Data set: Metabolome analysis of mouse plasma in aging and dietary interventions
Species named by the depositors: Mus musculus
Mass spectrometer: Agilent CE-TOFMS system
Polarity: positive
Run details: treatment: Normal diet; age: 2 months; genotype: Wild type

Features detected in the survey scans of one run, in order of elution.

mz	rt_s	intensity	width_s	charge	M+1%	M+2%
107.068	5	3.5e3	6	-	-	-
66.983	9	3.2e3	4	-	-	-
68.021	9	4.1e3	5	-	-	-
163.991	9	2.7e3	9	-	-	-
66.615	10	4.8e3	5	-	-	-
116.996	11	4.3e3	18	-	-	-
311.260	11	3.9e3	5	1	30	-
66.506	11	5.3e3	4	-	-	-
67.025	12	3.5e3	8	-	-	-
83.149	13	2.6e3	16	-	-	-
93.053	15	3.9e3	19	-	-	-
325.271	17	3.5e3	19	-	-	-
67.204	17	2.9e3	5	-	-	-
413.330	17	3.4e3	7	-	-	-
97.202	19	2.7e3	5	-	-	-
66.399	19	6.1e3	9	-	-	-
133.039	21	8.1e3	4	-	-	-
93.050	21	4.2e3	15	-	-	-
66.295	21	7.2e3	7	-	-	-
66.230	22	8.7e3	4	-	-	-
153.031	23	5.6e3	3	-	-	-
66.709	23	4.1e3	5	-	-	-
311.254	24	4.7e3	73	-	-	-
65.827	25	1.2e4	4	-	-	-
182.032	25	3.2e3	33	-	-	-
67.030	25	3.1e3	7	-	-	-
65.995	27	9.3e3	6	-	-	-
325.271	27	3.8e3	351	-	-	-
66.615	28	4.5e3	5	-	-	-
116.996	33	4.0e3	7	-	-	-
66.945	34	3.3e3	7	-	-	-
183.211	34	2.6e3	5	-	-	-
165.002	35	3.6e3	28	-	-	-
66.432	39	5.9e3	5	-	-	-
66.028	39	8.9e3	12	-	-	-
67.200	39	3.1e3	4	-	-	-
66.493	41	5.3e3	5	-	-	-
66.188	41	1.2e4	5	-	-	-
66.465	42	5.4e3	7	-	-	-
93.050	42	4.4e3	10	-	-	-
66.253	43	8.0e3	9	-	-	-
66.230	44	8.5e3	6	-	-	-
107.072	44	3.8e3	95	-	-	-
55.037	45	1.1e4	12	-	-	-
67.228	45	2.9e3	6	-	-	-
297.245	45	2.7e3	74	-	-	-
487.358	45	2.9e3	9	-	-	-
182.032	47	2.9e3	7	-	-	-
68.075	47	2.6e3	6	-	-	-
67.389	48	2.5e3	8	-	-	-
66.841	51	3.8e3	7	-	-	-
67.025	51	3.3e3	5	-	-	-
68.072	51	2.6e3	11	-	-	-
165.063	51	4.2e3	27	-	-	-
67.233	51	2.9e3	7	-	-	-
68.023	52	4.2e3	9	-	-	-
183.210	53	2.6e3	7	-	-	-
83.149	53	2.6e3	8	-	-	-
87.080	55	2.7e3	29	-	-	-
64.018	55	3.7e3	147	-	-	-
133.039	56	1.0e4	14	-	-	-
182.032	56	3.2e3	43	-	-	-
487.357	56	2.9e3	16	-	-	-
97.171	57	5.6e3	122	-	-	-
97.211	57	3.5e3	5	-	-	-
162.995	57	3.4e3	23	-	-	-
153.035	58	5.7e3	45	-	-	-
116.986	58	3.6e3	13	-	-	-
67.025	58	3.3e3	6	-	-	-
67.237	59	2.8e3	5	-	-	-
68.018	60	4.5e3	3	-	-	-
65.930	61	1.0e4	6	-	-	-
65.864	65	1.1e4	7	-	-	-
66.789	66	4.1e3	8	-	-	-
66.512	67	5.2e3	4	-	-	-
66.549	68	5.0e3	7	-	-	-
93.053	68	4.2e3	24	-	-	-
64.980	68	2.8e3	5	-	-	-
68.071	70	2.8e3	6	-	-	-
487.366	70	2.8e3	7	-	-	-
93.050	71	4.2e3	37	-	-	-
116.986	71	3.9e3	3	-	-	-
165.002	71	3.4e3	21	-	-	-
153.031	73	5.8e3	24	-	-	-
66.850	73	3.6e3	6	-	-	-
183.215	74	2.8e3	13	-	-	-
67.238	75	2.9e3	5	-	-	-
66.028	75	8.8e3	6	-	-	-
67.025	75	3.4e3	7	-	-	-
66.658	77	4.5e3	7	-	-	-
55.037	78	1.1e4	11	-	-	-
65.902	79	1.1e4	5	-	-	-
66.587	79	4.7e3	5	-	-	-
83.149	80	2.7e3	9	-	-	-
66.803	81	3.6e3	5	-	-	-
487.358	81	3.0e3	56	-	-	-
66.024	82	9.1e3	9	-	-	-
66.643	83	4.8e3	7	-	-	-
67.166	83	3.6e3	6	-	-	-
135.027	83	2.9e3	89	-	-	-
